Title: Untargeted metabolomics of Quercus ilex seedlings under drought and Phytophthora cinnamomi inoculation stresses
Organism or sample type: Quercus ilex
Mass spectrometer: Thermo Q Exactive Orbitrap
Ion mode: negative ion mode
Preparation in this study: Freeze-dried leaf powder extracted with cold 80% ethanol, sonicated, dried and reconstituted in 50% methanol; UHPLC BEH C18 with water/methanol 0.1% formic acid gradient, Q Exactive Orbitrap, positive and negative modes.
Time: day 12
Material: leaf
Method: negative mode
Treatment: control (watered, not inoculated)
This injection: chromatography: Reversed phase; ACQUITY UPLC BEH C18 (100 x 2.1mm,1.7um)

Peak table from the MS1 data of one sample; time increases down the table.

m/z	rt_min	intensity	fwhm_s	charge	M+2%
401.1086	3.03	3.3e6	5	1	-
385.1349	3.03	2.0e6	4	1	-
489.1225	3.03	1.5e6	4	1	-
377.1086	3.03	1.3e6	4	1	-
411.1060	3.03	1.0e6	3	-	-
375.1294	3.03	7.1e5	4	-	-
473.0358	3.03	5.7e5	3	-	-
357.1188	3.03	5.2e5	3	-	-
296.0773	3.03	4.8e5	4	-	-
78.9590	3.04	3.6e6	6	-	-
112.9819	3.04	2.3e6	15	-	-
173.0817	3.06	2.3e6	7	1	-
531.0413	3.06	7.2e5	4	2	-
161.0818	3.06	5.2e5	6	-	-
483.0779	3.07	3.4e6	4	1	-
390.1039	3.07	1.7e6	5	1	-
393.0803	3.07	1.6e6	5	1	-
581.0547	3.07	9.0e5	5	1	-
363.0908	3.07	5.8e5	7	-	-
377.0852	3.10	8.3e5	7	-	-
471.1718	3.10	6.8e5	9	1	-
279.1083	3.11	3.8e6	7	1	-
309.1189	3.11	6.9e5	8	-	-
547.0604	3.11	6.5e5	4	2	-
585.0586	3.11	5.3e5	4	2	-
364.1246	3.13	7.6e5	7	-	-
351.1294	3.13	6.1e5	7	-	-
315.0720	3.14	2.6e6	7	1	-
331.0668	3.14	5.3e5	7	-	-
112.9815	3.15	1.9e6	26	-	-
423.0335	3.17	2.9e6	8	1	5
439.0492	3.17	2.6e6	5	1	-
323.0407	3.17	8.2e5	5	1	18
347.0381	3.17	6.0e5	5	-	-
442.9919	3.17	5.1e5	5	-	-
393.0438	3.17	5.0e5	4	-	-
197.0454	3.18	1.1e6	8	-	-
153.0556	3.18	7.1e5	8	-	-
479.1405	3.20	6.1e5	6	-	-
503.1174	3.21	2.9e6	4	1	-
405.1399	3.21	1.2e6	4	1	-
519.1327	3.21	1.0e6	4	1	-
746.0940	3.22	4.6e6	3	2	-
78.9590	3.22	4.1e6	28	-	-
795.0824	3.22	7.9e5	3	2	-
147.0662	3.25	3.7e6	6	1	5
112.9821	3.25	1.8e6	8	-	-
142.9749	3.25	1.2e6	31	-	-
475.0335	3.27	1.5e6	5	2	-
633.0730	3.27	7.3e5	4	1	-
316.0326	3.27	4.9e5	4	2	-
591.1564	3.28	4.3e6	4	1	6
527.0645	3.28	3.1e6	3	2	-
643.1278	3.28	8.4e5	4	1	-
343.1031	3.29	8.0e5	8	1	-
701.0704	3.29	7.4e5	5	2	-
686.0649	3.31	4.7e6	4	2	-
346.1139	3.31	5.6e5	11	-	-
735.0533	3.31	5.5e5	5	2	-
423.0601	3.32	3.3e6	4	1	-
123.0450	3.33	1.2e6	4	-	-
198.0771	3.35	3.3e6	8	1	-
296.0538	3.35	5.9e5	9	-	-
680.1012	3.36	1.4e6	4	2	-
114.0558	3.36	6.7e5	11	-	-
156.0665	3.38	3.1e6	11	1	-
550.0309	3.38	8.8e5	4	2	-
782.0602	3.38	8.7e5	4	2	-
407.0960	3.38	6.9e5	8	-	-
609.1248	3.38	6.6e5	6	1	-
129.0557	3.38	5.7e5	6	-	-
783.5694	3.40	8.2e5	4	-	-
610.0596	3.42	1.8e6	4	2	-
318.0980	3.42	1.3e6	3	1	-
363.1295	3.43	7.7e5	3	-	-
611.0672	3.44	2.9e6	3	2	-
463.1093	3.44	8.2e5	4	-	-
331.1032	3.44	7.9e5	7	-	-
483.0780	3.44	6.7e5	9	1	-
377.1078	3.44	5.6e5	8	-	-
393.0499	3.46	1.1e6	4	-	-
671.0965	3.46	6.3e5	3	2	-
487.1094	3.47	3.7e6	4	1	-
323.1345	3.47	3.6e6	6	1	-
401.1086	3.47	2.0e6	7	1	-
881.0452	3.47	8.0e5	6	1	-
421.1119	3.47	6.5e5	6	-	-
585.0859	3.47	5.8e5	4	-	-
830.0968	3.47	5.0e5	5	2	-
218.1032	3.50	3.7e6	5	1	-
633.0729	3.50	1.7e6	7	1	8
514.0384	3.50	1.3e6	4	2	-
360.1298	3.50	6.6e5	7	1	-
316.0800	3.50	5.1e5	4	-	-
576.1270	3.51	3.8e6	4	2	-
748.1094	3.51	2.6e6	3	2	-
451.1243	3.51	2.5e6	7	-	-
497.1297	3.51	2.4e6	3	1	-
335.1345	3.51	1.8e6	6	1	-
549.1027	3.51	6.0e5	3	-	-
466.9890	3.51	5.5e5	4	-	-
112.9816	3.53	2.0e6	14	-	-
536.0697	3.53	1.6e6	3	2	-
475.5352	3.53	1.5e6	9	-	-
928.1075	3.53	8.6e5	4	2	-
449.1298	3.53	7.2e5	6	-	-
299.0770	3.53	5.7e5	4	-	-
198.0406	3.53	5.0e5	5	-	-
849.1282	3.54	1.5e6	3	1	-
533.0697	3.54	1.2e6	5	1	-
531.0750	3.54	8.1e5	6	1	-
732.0967	3.54	5.6e5	5	2	-
433.0775	3.54	5.2e5	6	1	-
819.1388	3.54	4.9e5	2	-	-
561.0649	3.55	3.7e6	6	1	7
509.0931	3.55	2.1e6	6	1	-
978.1414	3.55	1.0e6	3	2	-
395.1343	3.55	6.2e5	5	-	-
184.0613	3.55	6.0e5	4	-	-
461.0726	3.55	5.7e5	6	-	-
601.0545	3.57	4.4e6	3	2	-
834.1099	3.57	2.6e6	5	2	-
651.5213	3.57	1.7e6	4	2	-
662.0416	3.57	1.4e6	5	2	-
659.0600	3.57	8.7e5	4	2	-
609.0521	3.57	7.4e5	4	2	-
673.1118	3.57	6.3e5	3	2	-
674.5232	3.57	5.5e5	3	2	-
619.0628	3.57	5.3e5	7	2	-
452.1277	3.57	5.3e5	6	1	-
617.0683	3.58	2.6e6	3	2	-
405.0823	3.58	1.7e6	6	1	-
355.0668	3.58	1.4e6	6	1	-
467.1193	3.60	2.8e6	4	1	-
881.1934	3.60	1.0e6	4	1	19
584.1246	3.60	6.7e5	13	2	-
1039.2149	3.60	6.1e5	3	1	-
375.0931	3.60	5.1e5	4	-	-
204.0301	3.61	4.1e6	4	1	-
475.0335	3.61	3.2e6	9	1	-
433.0985	3.61	1.2e6	5	1	-
951.0744	3.61	1.2e6	9	1	-
663.1357	3.61	9.7e5	8	2	-
618.0561	3.61	9.7e5	3	2	-
519.1030	3.61	6.5e5	5	2	-
160.0402	3.61	5.7e5	4	-	-
754.0911	3.61	5.3e5	8	2	-
676.0811	3.61	5.2e5	3	2	-
746.5957	3.63	3.2e6	7	-	-
223.0247	3.63	2.2e6	4	1	-
593.1298	3.63	1.8e6	5	1	-
576.6288	3.63	1.5e6	3	-	-
606.1615	3.63	1.0e6	4	1	-
211.0611	3.63	8.8e5	3	-	-
516.0363	3.63	5.6e5	3	-	-
123.0450	3.63	5.3e5	3	-	-
353.0876	3.64	3.1e6	5	1	-
112.9822	3.64	1.9e6	8	-	-
366.0826	3.64	8.4e5	4	-	-
345.1187	3.64	7.6e5	6	-	-
389.0875	3.64	4.9e5	5	-	-
381.0461	3.65	2.4e6	4	1	-
392.0384	3.65	1.8e6	6	2	-
664.0703	3.65	1.8e6	4	2	-
419.0983	3.65	1.4e6	7	1	-
315.1085	3.65	8.3e5	4	-	-
689.0695	3.65	6.1e5	3	-	-
611.1241	3.65	5.3e5	4	-	-
785.0841	3.67	3.5e6	5	1	10
359.0981	3.67	8.8e5	3	-	-
313.0928	3.67	6.1e5	4	-	-
676.0532	3.67	5.1e5	9	-	-
746.0941	3.68	4.1e6	7	1	-
465.1042	3.68	1.5e6	4	1	-
599.1163	3.68	1.4e6	9	1	10
708.0782	3.68	6.3e5	4	2	-
747.5986	3.68	6.1e5	8	-	-
803.1108	3.68	5.6e5	4	2	-
433.0773	3.70	4.4e6	3	1	-
463.0882	3.70	4.1e6	5	1	-
479.0829	3.70	3.5e6	3	1	-
327.0507	3.70	2.7e6	5	1	-
509.0932	3.70	2.7e6	5	1	-
561.0650	3.70	1.9e6	5	1	-
531.0545	3.70	1.4e6	3	1	-
652.1328	3.70	1.3e6	5	2	-
183.0297	3.70	1.2e6	4	-	-
345.0612	3.70	9.5e5	5	1	-
745.1401	3.70	9.1e5	4	1	-
611.0674	3.70	8.4e5	8	2	-
145.0505	3.70	8.2e5	4	-	-
591.1145	3.70	8.0e5	7	-	-
437.1086	3.71	2.1e6	4	1	-
620.0724	3.71	1.4e6	5	2	-
203.0560	3.71	9.4e5	3	-	-
617.0487	3.71	8.7e5	5	2	-
890.1252	3.71	5.2e5	7	2	-
257.1142	3.71	5.2e5	3	-	-
323.1344	3.72	1.4e6	4	-	-
281.0301	3.72	8.9e5	4	-	-
